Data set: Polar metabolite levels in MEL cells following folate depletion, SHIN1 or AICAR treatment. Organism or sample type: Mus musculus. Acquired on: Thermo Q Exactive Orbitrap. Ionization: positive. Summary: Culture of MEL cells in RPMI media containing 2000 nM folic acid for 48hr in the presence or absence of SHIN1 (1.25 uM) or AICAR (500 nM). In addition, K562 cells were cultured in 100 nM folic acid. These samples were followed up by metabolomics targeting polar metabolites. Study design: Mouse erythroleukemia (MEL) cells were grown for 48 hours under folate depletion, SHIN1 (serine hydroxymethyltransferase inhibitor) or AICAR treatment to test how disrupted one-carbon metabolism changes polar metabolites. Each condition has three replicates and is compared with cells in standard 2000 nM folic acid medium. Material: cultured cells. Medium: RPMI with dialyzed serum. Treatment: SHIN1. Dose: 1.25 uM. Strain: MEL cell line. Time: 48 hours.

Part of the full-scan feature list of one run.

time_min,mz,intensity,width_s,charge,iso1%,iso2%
1.62,387.290,6.5e5,7,1,27,-
1.62,821.533,5.5e5,6,1,74,-
1.62,867.517,4.1e5,7,-,-,-
1.65,887.564,1.6e6,9,1,48,-
1.65,577.520,1.4e6,7,1,30,-
1.65,812.545,1.2e6,10,1,48,-
1.65,762.529,1.0e6,7,-,-,-
1.65,928.591,9.4e5,10,1,73,-
1.65,930.606,8.4e5,9,1,39,-
1.65,788.544,8.2e5,7,-,-,-
1.65,651.535,8.2e5,9,-,-,-
1.65,629.550,8.0e5,7,-,-,-
1.65,611.464,7.3e5,10,-,-,-
1.65,653.551,6.5e5,7,1,56,-
1.65,656.454,6.4e5,9,-,-,-
1.65,567.439,5.6e5,4,-,-,-
1.65,814.561,5.3e5,9,1,67,-
1.65,862.559,5.2e5,7,1,84,-
1.65,311.258,5.1e5,7,1,15,-
1.65,313.274,5.1e5,7,1,13,-
1.65,599.504,4.9e5,4,-,-,-
1.65,876.558,4.7e5,4,-,-,-
1.65,613.271,4.3e5,6,-,-,-
1.65,623.503,4.3e5,7,-,-,-
1.65,601.520,3.8e5,10,-,-,-
1.65,860.540,3.6e5,6,-,-,-
1.65,100.266,3.6e5,6,-,-,-
1.65,900.559,3.5e5,9,-,-,-
1.65,911.565,3.4e5,6,-,-,-
1.65,575.504,3.4e5,4,-,-,-
1.65,363.290,3.1e5,6,1,12,-
1.65,655.491,3.0e5,7,-,-,-
1.65,537.508,2.8e5,4,-,-,-
1.65,584.525,2.8e5,6,-,-,-
1.65,927.578,2.8e5,4,-,-,-
1.65,824.544,2.7e5,6,-,-,-
1.65,337.274,2.5e5,8,-,-,-
1.65,549.488,2.5e5,4,-,-,-
1.65,866.584,2.4e5,4,-,-,-
1.65,445.368,2.3e5,6,1,18,-
1.65,512.868,2.2e5,7,-,-,-
1.65,909.547,2.1e5,4,-,-,-
1.67,663.454,1.6e6,7,1,52,-
1.67,748.525,1.4e6,12,1,58,-
1.67,784.514,1.3e6,9,1,49,-
1.67,808.514,1.3e6,9,1,49,-
1.67,880.586,1.3e6,13,1,64,-
1.67,429.373,1.2e6,9,1,36,-
1.67,680.479,9.6e5,10,-,-,-
1.67,603.535,9.0e5,10,-,-,-
1.67,852.554,7.1e5,10,-,-,-
1.67,646.613,6.6e5,22,-,-,-
1.67,726.023,6.3e5,7,-,-,-
1.67,747.536,4.9e5,12,2,122,-
1.67,761.517,4.3e5,7,-,-,-
1.67,87.286,4.3e5,12,-,-,-
1.67,84.060,4.0e5,9,-,-,-
1.67,736.492,3.9e5,12,-,-,-
1.67,463.378,3.8e5,9,1,38,-
1.67,519.378,3.7e5,10,3,70,-
1.67,523.413,3.3e5,6,1,16,-
1.67,879.575,3.2e5,10,-,-,-
1.67,489.692,2.7e5,6,-,-,-
1.67,504.368,2.3e5,13,3,98,-
1.67,539.385,2.2e5,12,-,-,-
1.67,534.387,2.0e5,9,-,-,-
1.68,548.729,3.3e5,10,3,63,-
1.70,794.568,1.6e6,17,-,-,-
1.70,752.521,1.4e6,17,1,48,-
1.70,722.510,1.3e6,16,-,-,-
1.70,369.352,1.2e6,21,1,36,-
1.70,786.525,1.1e6,19,1,50,-
1.70,828.554,9.7e5,12,-,-,-
1.70,882.601,8.7e5,10,-,-,-
1.70,548.394,8.4e5,5,-,-,-
1.70,818.569,7.3e5,12,-,-,-
1.70,734.497,7.0e5,12,-,-,-
1.70,92.509,6.9e5,13,-,-,-
1.70,536.166,6.8e5,9,3,56,-
1.70,89.618,6.7e5,14,-,-,-
1.70,681.491,6.7e5,9,-,-,-
1.70,621.770,6.5e5,4,3,69,-
1.70,727.547,6.4e5,20,-,-,-
1.70,592.754,6.3e5,7,-,-,-
1.70,659.482,6.1e5,10,-,-,-
1.70,520.510,5.9e5,11,1,52,7
1.70,577.744,5.7e5,6,3,152,-
1.70,758.030,5.4e5,7,-,-,-
1.70,792.062,5.4e5,9,-,-,-
1.70,702.214,4.9e5,7,-,-,-
1.70,607.765,4.8e5,6,-,-,-
1.70,92.507,4.7e5,9,-,-,-
1.70,822.599,4.6e5,14,-,-,-
1.70,82.955,4.5e5,6,-,-,-
1.70,822.565,4.5e5,6,-,-,-
1.70,637.306,4.4e5,7,-,-,-
1.70,89.841,4.3e5,12,-,-,-
1.70,82.731,4.3e5,10,-,-,-
1.70,89.617,4.3e5,16,-,-,-
1.70,89.730,3.8e5,7,-,-,-
